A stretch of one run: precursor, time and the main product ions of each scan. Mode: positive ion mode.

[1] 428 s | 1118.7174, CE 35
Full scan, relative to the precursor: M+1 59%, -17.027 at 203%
[810.9823 = 100]

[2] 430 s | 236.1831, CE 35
[218.0639 = 100 | 166.1751 = 81 | 176.0222 = 40 | 190.1454 = 30 | 179.2089 = 26 | 227.1519 = 21 | 159.1503 = 15 | 171.9722 = 14 | 130.0876 = 9 | 221.1557 = 8 | 177.1637 = 8 | 151.0366 = 7 | 118.8735 = 5 | 126.0580 = 4 | 206.2644 = 4]

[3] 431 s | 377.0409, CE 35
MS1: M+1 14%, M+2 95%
[309.1104 = 100 | 308.1272 = 44]

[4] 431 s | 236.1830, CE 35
[218.0412 = 100 | 175.9756 = 38 | 190.1997 = 35 | 200.1658 = 27 | 219.0921 = 20 | 208.0400 = 10 | 204.2290 = 10 | 193.2367 = 9 | 126.0606 = 8 | 111.1062 = 8 | 195.0933 = 8 | 194.0831 = 8 | 156.1759 = 8 | 220.2243 = 5 | 158.8471 = 5 | 172.0829 = 5 | 100.9570 = 4]

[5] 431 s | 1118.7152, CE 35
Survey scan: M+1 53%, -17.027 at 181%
[455.2485 = 100]

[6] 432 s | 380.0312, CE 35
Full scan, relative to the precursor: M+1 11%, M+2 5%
[311.9594 = 100]

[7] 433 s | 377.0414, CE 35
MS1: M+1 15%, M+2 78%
[309.0028 = 100 | 308.0095 = 28]

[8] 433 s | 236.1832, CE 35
[166.1689 = 100 | 217.9324 = 90 | 190.1540 = 83 | 176.0539 = 61 | 218.9603 = 39 | 180.2027 = 37 | 126.1584 = 16 | 159.0792 = 12 | 192.0970 = 11 | 208.2540 = 6 | 96.1267 = 6 | 200.0130 = 5 | 220.2500 = 5 | 147.1290 = 4]

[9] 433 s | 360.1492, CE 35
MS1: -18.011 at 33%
[324.8517 = 100 | 342.3360 = 61 | 288.7939 = 24 | 342.9749 = 22 | 324.1919 = 18 | 307.0007 = 11 | 212.9872 = 9 | 118.1266 = 8 | 245.1048 = 8 | 180.2255 = 5 | 127.1183 = 5 | 345.0033 = 5 | 145.1596 = 5 | 197.9266 = 4]

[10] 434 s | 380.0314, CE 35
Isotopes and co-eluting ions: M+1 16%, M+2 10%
[311.9309 = 100]

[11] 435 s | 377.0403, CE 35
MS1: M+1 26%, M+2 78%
[308.9929 = 100 | 308.0087 = 36]

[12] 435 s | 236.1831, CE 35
[176.1558 = 100 | 166.1034 = 63 | 217.9765 = 48 | 190.1254 = 43 | 179.9945 = 38 | 208.2008 = 23 | 150.9989 = 14 | 178.9312 = 9 | 126.1683 = 7 | 173.2062 = 6 | 88.0429 = 6 | 194.0670 = 5 | 159.0732 = 4]

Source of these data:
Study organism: Brassica oleracea var. capitata
Instrument: LTQ-FT (Thermo Fisher Scientific)
Sample: cultivar: Hatukoi; tissue: leaf; organism: Brassica oleracea var. capitata
Study: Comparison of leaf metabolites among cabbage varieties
